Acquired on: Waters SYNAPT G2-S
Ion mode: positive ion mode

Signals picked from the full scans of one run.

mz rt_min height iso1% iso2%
243.8842 5.57 3.0e2 - -
165.9213 5.57 3.0e2 - -
243.8999 5.57 2.5e2 - -
189.9459 5.57 2.3e2 - -
105.9630 5.57 2.3e2 - -
115.9800 5.65 2.1e2 - -
720.3616 5.71 1.0e3 - -
291.8576 5.71 4.2e2 - -
617.4526 5.71 3.6e2 - -
215.8904 5.71 3.4e2 - -
285.8812 5.71 3.3e2 - -
234.9438 5.71 2.7e2 - -
142.9894 5.71 1.7e2 - -
714.5340 5.76 1.1e3 - -
648.0043 5.76 1.0e3 - -
331.2092 5.76 9.7e2 - -
357.8417 5.76 5.5e2 - -
289.1396 5.76 3.8e2 - -
612.8905 5.76 3.7e2 - -
237.9347 5.76 3.5e2 - -
236.1685 5.76 3.0e2 - -
192.9382 5.76 2.6e2 - -
210.9414 5.76 2.2e2 - -
714.7039 5.84 1.4e3 - -
613.0381 5.84 7.0e2 - -
199.1808 5.84 5.9e2 - -
112.9667 5.84 3.4e2 - -
715.0295 5.90 2.0e3 117 -
307.8624 5.90 7.2e2 - -
458.8975 5.90 4.0e2 - -
493.2969 6.04 6.6e2 - -
714.8745 6.12 2.7e3 - -
191.1048 6.12 1.2e3 - -
823.8538 6.18 2.5e3 - -
809.3146 6.18 1.9e3 - -
780.0137 6.24 2.7e3 - -
814.3994 6.24 2.6e3 - -
813.3114 6.24 2.5e3 - -
847.5049 6.24 2.5e3 - -
846.4171 6.24 2.5e3 - -
822.0773 6.24 2.4e3 - -
848.2274 6.24 2.1e3 - -
846.7880 6.24 2.1e3 - -
809.1967 6.24 1.9e3 - -
846.6836 6.32 2.2e3 220 -
832.5719 6.32 1.6e3 - -
810.2254 6.32 1.4e3 - -
780.5648 6.38 9.9e2 - -
703.5721 6.46 2.3e3 53 -
756.5508 6.46 1.6e3 - -
758.5673 6.52 2.3e3 - -
167.9174 6.52 1.6e3 - -
233.0784 6.52 1.3e3 - -
125.9864 6.52 1.2e3 - -
810.5926 6.60 2.5e3 - -
183.9890 6.60 2.3e3 - -
833.5854 6.60 1.2e3 - -
785.5836 6.60 6.4e2 - -
809.5772 6.66 2.1e3 - -
829.5564 6.66 1.8e3 70 -
235.1300 6.66 1.8e3 - -
158.9616 6.66 9.6e2 - -
192.9492 6.66 7.4e2 - -
814.6774 6.72 1.8e3 - -
849.6601 6.72 1.7e3 - -
251.1249 6.72 8.8e2 - -
755.6251 6.72 7.2e2 - -
140.0684 6.80 1.9e3 - -
811.6606 6.80 1.7e3 - -
813.5776 6.86 1.6e3 - -
813.6222 6.86 1.3e3 - -
285.1307 6.86 1.1e3 - -
194.1180 6.86 9.3e2 - -
261.1464 6.94 1.9e3 - -
811.5898 6.94 1.2e3 - -
173.0788 6.94 9.2e2 - -
199.1815 6.94 7.1e2 - -
412.7763 6.94 5.4e2 - -
810.5772 7.00 1.2e3 - -
156.8902 7.00 6.6e2 - -
159.1168 7.08 1.5e3 - -
171.1495 7.08 1.2e3 - -
715.1983 7.14 1.2e3 - -
233.1157 7.14 1.1e3 - -
848.5527 7.14 1.0e3 - -
631.3687 7.14 1.0e3 - -
184.8863 7.14 9.6e2 - -
458.8981 7.14 6.1e2 - -
813.6082 7.20 7.2e2 - -
141.9588 7.28 1.0e3 - -
769.4882 7.34 2.3e3 - -
259.0946 7.34 2.0e3 - -
277.1415 7.34 1.8e3 - -
813.5216 7.34 1.8e3 - -
319.1922 7.34 8.0e2 - -
715.3647 7.34 7.2e2 - -
140.0691 7.42 1.2e3 - -
811.5787 7.42 1.0e3 - -
720.5252 7.42 7.0e2 - -
220.1125 7.42 5.5e2 - -
321.2093 7.42 5.5e2 - -
748.2476 7.48 1.1e3 - -
215.1263 7.48 6.8e2 - -
185.1150 7.48 6.0e2 - -
257.1748 7.57 1.9e3 - -
477.2738 7.57 1.3e3 - -
141.9836 7.69 2.6e3 - -
117.9598 7.69 1.3e3 - -
637.4132 7.77 2.4e3 - -
649.4120 7.77 1.8e3 - -
217.1045 7.83 1.3e3 - -
279.0929 7.83 8.5e2 - -
750.5476 7.83 8.0e2 - -
801.6800 7.83 7.6e2 - -
786.6517 7.83 6.5e2 - -
627.9064 7.91 2.5e3 75 -
133.0638 7.91 1.4e3 - -
398.3389 7.91 1.3e3 - -
333.2037 7.91 7.7e2 - -
769.4725 7.97 2.5e3 - -
550.8222 7.97 1.7e3 - -
670.4209 8.05 2.7e3 - -
768.5523 8.11 2.1e3 - -
815.4962 8.32 2.5e3 - -
711.4687 10.32 2.2e3 - -
794.7101 10.40 2.2e3 - -
804.0016 10.40 2.1e3 - -
759.2979 10.46 1.8e3 - -
828.2882 10.54 2.7e3 - -
818.1367 10.54 2.6e3 - -
810.7167 10.54 2.5e3 - -
739.2850 10.54 2.3e3 - -
739.0858 10.60 2.6e3 - -
812.3348 10.60 2.5e3 - -
818.9268 10.60 2.2e3 - -
787.1059 10.66 2.7e3 - -
725.6633 10.66 2.5e3 - -
751.9766 10.66 2.4e3 - -
717.4712 10.66 2.2e3 - -
799.0109 10.66 2.0e3 - -
714.9604 10.75 2.3e3 - -
762.4729 10.75 2.3e3 - -
773.0058 10.75 2.2e3 - -
807.7189 10.81 2.5e3 - -
775.0939 10.81 2.4e3 - -
844.5574 10.89 2.1e3 - -
744.4654 10.95 2.6e3 - -
760.6897 10.95 2.4e3 - -
761.0881 10.95 2.3e3 - -
723.6496 10.95 2.2e3 - -
715.4480 11.03 2.7e3 - -
799.1154 11.03 2.6e3 - -
789.7040 11.03 2.4e3 - -
725.2680 11.03 2.2e3 - -
829.0260 11.03 2.1e3 - -
735.8890 11.09 2.5e3 - -
769.1015 11.09 2.3e3 - -
767.5126 11.09 2.0e3 - -
759.4739 11.09 2.0e3 - -
702.4620 11.15 2.6e3 - -
840.7291 11.15 2.6e3 - -
720.2935 11.15 2.2e3 - -
726.9706 11.23 2.6e3 - -
776.5123 11.23 2.6e3 - -
753.2985 11.23 2.6e3 - -
688.4320 11.23 2.5e3 - -
793.1086 11.23 2.5e3 - -
781.6954 11.23 2.2e3 - -
718.8764 11.23 1.6e3 - -
741.8866 11.29 2.3e3 - -
779.5134 11.29 2.2e3 - -
837.5556 11.29 2.0e3 - -
750.6889 11.29 2.0e3 - -
725.8660 11.29 1.8e3 - -
780.4936 11.37 2.6e3 - -
792.7043 11.37 2.6e3 - -
692.4490 11.37 2.4e3 - -
793.5148 11.37 1.9e3 - -
784.1022 11.37 1.9e3 - -
738.2985 11.37 1.8e3 - -
822.3199 11.37 1.7e3 - -
771.3037 11.37 1.7e3 - -
758.9843 11.37 1.6e3 - -
814.5196 11.43 2.5e3 - -
789.5212 11.43 2.1e3 - -
797.3269 11.43 2.0e3 - -
746.8711 11.43 1.9e3 - -
783.7087 11.43 1.6e3 - -
812.5366 11.51 2.4e3 - -
801.5201 11.51 2.3e3 - -
833.5287 11.51 2.1e3 - -
800.5268 11.51 1.9e3 - -
724.2730 11.51 1.8e3 - -
826.3131 11.51 1.7e3 - -
763.0945 11.51 1.6e3 - -
783.9046 11.57 1.8e3 - -
805.5149 11.85 2.5e3 - -
774.5064 11.85 2.4e3 - -
830.5644 11.85 2.3e3 - -
842.5489 11.85 1.5e3 - -
826.5441 11.85 1.3e3 - -
746.4754 11.91 2.1e3 - -
787.5058 11.91 2.0e3 65 -
786.9002 11.91 1.3e3 - -
800.0153 11.91 1.2e3 - -
837.5222 11.91 1.2e3 - -
782.5003 11.99 2.6e3 - -
836.6136 11.99 2.4e3 61 -
796.5128 11.99 2.2e3 - -
726.4583 11.99 2.1e3 - -
775.5109 11.99 2.1e3 - -
736.4835 11.99 2.1e3 - -
713.4544 11.99 2.0e3 - -
807.5225 11.99 2.0e3 - -
815.5178 11.99 1.9e3 - -
766.0957 11.99 1.9e3 - -
742.4760 11.99 1.8e3 - -
706.4661 11.99 1.6e3 - -
738.4741 11.99 1.5e3 - -
726.4781 11.99 1.5e3 - -
844.5509 11.99 1.4e3 - -
724.4556 11.99 1.4e3 - -
171.1495 11.99 1.3e3 - -
716.4652 11.99 1.3e3 - -
689.4573 11.99 9.6e2 - -
779.5059 12.05 2.6e3 - -
744.4721 12.05 2.3e3 57 -
812.5204 12.05 2.0e3 - -
808.5206 12.05 1.9e3 71 -
720.4569 12.05 1.8e3 - -
740.3087 12.05 1.2e3 - -
804.5247 12.05 1.0e3 - -
755.4812 12.11 2.2e3 - -
760.4778 12.11 2.1e3 - -
814.5401 12.11 2.0e3 - -
708.4549 12.11 1.4e3 - -
717.2935 12.11 9.7e2 - -
705.4526 12.19 1.5e3 - -
716.4496 12.19 1.5e3 - -
840.5481 12.19 1.1e3 - -
789.1110 12.19 1.1e3 - -
704.4533 12.25 1.9e3 - -
793.4973 12.25 1.2e3 - -
804.5041 12.25 1.2e3 - -
816.5339 12.25 1.1e3 - -
215.1257 12.33 1.2e3 - -
743.4905 12.33 1.2e3 - -
846.7317 12.33 1.1e3 - -
777.2908 12.33 1.0e3 - -
359.2399 12.47 2.4e3 - -
772.5202 12.47 1.8e3 - -
819.5241 12.47 1.6e3 - -
125.1075 12.47 9.8e2 - -
823.6553 12.53 2.0e3 - -
697.4535 12.53 1.6e3 - -
713.6221 12.58 1.9e3 - -
839.6256 12.58 1.9e3 77 -
753.4892 12.58 1.7e3 - -
792.5111 12.58 1.4e3 - -
841.5259 12.58 9.7e2 - -
694.4540 12.58 7.3e2 - -
729.4767 12.67 1.7e3 - -
818.5223 12.67 1.5e3 - -
752.4739 12.67 1.5e3 - -
801.5339 12.67 1.3e3 - -
764.5064 12.67 1.3e3 - -
819.5131 12.67 1.1e3 - -
783.5177 12.67 1.1e3 - -
725.4528 12.67 9.4e2 - -
770.6094 12.67 8.6e2 - -
734.5581 12.72 2.3e3 - -
800.5536 12.72 2.1e3 - -
750.4894 12.72 9.1e2 - -
790.7382 12.72 7.5e2 - -
727.4721 12.80 1.3e3 - -
740.4694 12.80 1.2e3 - -
793.5121 12.80 1.1e3 - -
804.5440 12.86 2.5e3 - -
755.4742 12.86 1.0e3 - -
772.4810 12.86 8.2e2 - -
778.5264 12.94 1.9e3 - -
849.5644 12.94 1.5e3 - -
803.5175 12.94 1.5e3 - -
797.5233 12.94 1.2e3 - -
750.5092 12.94 1.1e3 - -
791.5149 12.94 1.1e3 - -
779.5204 12.94 1.0e3 - -
757.5621 13.00 1.7e3 - -
770.5024 13.00 1.1e3 - -
848.5637 13.06 1.5e3 - -
229.1411 13.28 2.6e3 - -
217.1049 13.28 1.9e3 - -
279.0934 13.28 1.7e3 - -
832.5321 13.34 1.5e3 - -
750.9737 13.34 1.3e3 - -
138.9720 13.55 2.4e3 - -
141.9359 13.55 2.0e3 - -
133.0637 13.55 1.7e3 - -
115.9794 13.63 2.1e3 - -
127.9793 13.63 1.1e3 - -
154.9901 13.63 6.8e2 - -
131.9748 13.63 4.3e2 - -
184.8628 13.63 3.7e2 - -
184.8857 13.69 1.4e3 - -
116.9755 13.69 8.0e2 - -
239.8901 13.69 6.4e2 - -
197.9174 13.69 5.9e2 - -
363.7887 13.69 5.6e2 - -
229.8607 13.69 5.1e2 - -
160.9498 13.69 4.4e2 - -
225.8887 13.69 4.3e2 - -
199.1810 13.69 4.1e2 - -
201.8655 13.77 5.6e2 - -
282.2212 13.77 4.2e2 - -
211.8938 13.77 3.5e2 - -
219.9304 13.83 9.2e2 - -
173.8703 13.83 6.7e2 - -
258.8864 13.91 2.1e3 - -
217.8602 13.91 1.7e3 - -
295.8372 13.91 1.3e3 - -
412.7655 13.91 9.2e2 - -
136.4630 13.91 8.3e2 - -
220.1131 13.91 5.1e2 - -
323.8330 13.91 4.9e2 - -
224.9090 13.91 4.6e2 - -
180.4252 13.91 3.9e2 - -
260.8856 13.91 3.7e2 - -
124.9767 13.91 3.6e2 - -
215.8655 13.91 3.4e2 - -
174.1283 13.91 2.6e2 - -
409.7879 13.91 2.6e2 - -
201.4023 13.91 2.6e2 - -
215.8885 13.91 2.6e2 - -
172.9775 13.97 2.0e3 - -
218.8671 13.97 1.7e3 - -
135.9925 13.97 1.6e3 - -
303.8842 13.97 1.5e3 - -
172.8621 13.97 1.3e3 - -
209.9470 13.97 8.7e2 - -
219.8977 13.97 7.1e2 - -
210.4083 13.97 5.8e2 - -
151.9445 13.97 4.4e2 - -
231.9610 13.97 4.4e2 - -
219.8610 13.97 3.1e2 - -
261.8547 13.97 3.0e2 - -
102.4568 13.97 2.9e2 - -
204.3974 13.97 2.9e2 - -
252.8738 13.97 2.8e2 - -
313.8461 13.97 2.2e2 - -
124.9562 14.02 1.4e3 - -
247.8919 14.02 1.0e3 - -
240.3916 14.02 8.7e2 40 -
110.9612 14.02 6.1e2 - -
445.8023 14.02 5.1e2 - -
378.7838 14.02 5.1e2 - -
409.7619 14.02 4.9e2 - -
189.8656 14.02 4.6e2 - -
240.8916 14.02 4.3e2 - -
225.8568 14.02 4.3e2 - -
149.9548 14.02 4.1e2 - -
159.9672 14.02 3.9e2 - -
226.8978 14.02 3.3e2 - -
328.8371 14.02 3.0e2 - -
234.3794 14.02 3.0e2 - -
292.3402 14.02 2.2e2 - -
275.8889 14.10 2.4e3 15 12
453.7846 14.10 1.0e3 - -
412.7605 14.10 8.0e2 - -
196.4108 14.10 7.7e2 - -
408.7870 14.10 7.1e2 - -
260.8613 14.10 6.4e2 - -
174.8781 14.10 5.8e2 - -
226.3937 14.10 5.7e2 - -
187.4057 14.10 4.5e2 - -
235.8728 14.10 3.6e2 - -
284.3207 14.10 3.5e2 - -
237.9318 14.10 3.4e2 - -
169.9560 14.10 3.2e2 - -
192.9224 14.10 3.1e2 - -
425.7903 14.10 2.9e2 - -
150.9063 14.10 2.5e2 - -
339.8347 14.10 2.5e2 - -
268.8734 14.10 2.5e2 - -
293.8588 14.10 2.4e2 - -
253.9036 14.10 1.7e2 - -
168.9178 14.16 6.9e2 - -
165.9226 14.16 6.4e2 - -
379.7885 14.16 5.3e2 - -
263.8692 14.16 4.8e2 - -
156.9654 14.16 4.1e2 - -
189.9381 14.16 4.0e2 - -
402.8074 14.16 3.4e2 - -
308.8290 14.16 3.1e2 - -
276.3570 14.16 2.9e2 - -
262.3567 14.24 4.8e2 - -
194.9278 14.24 4.5e2 - -
239.3530 14.24 4.4e2 - -
325.8682 14.24 3.5e2 - -
204.9495 14.24 3.0e2 - -
386.8403 14.24 2.8e2 - -
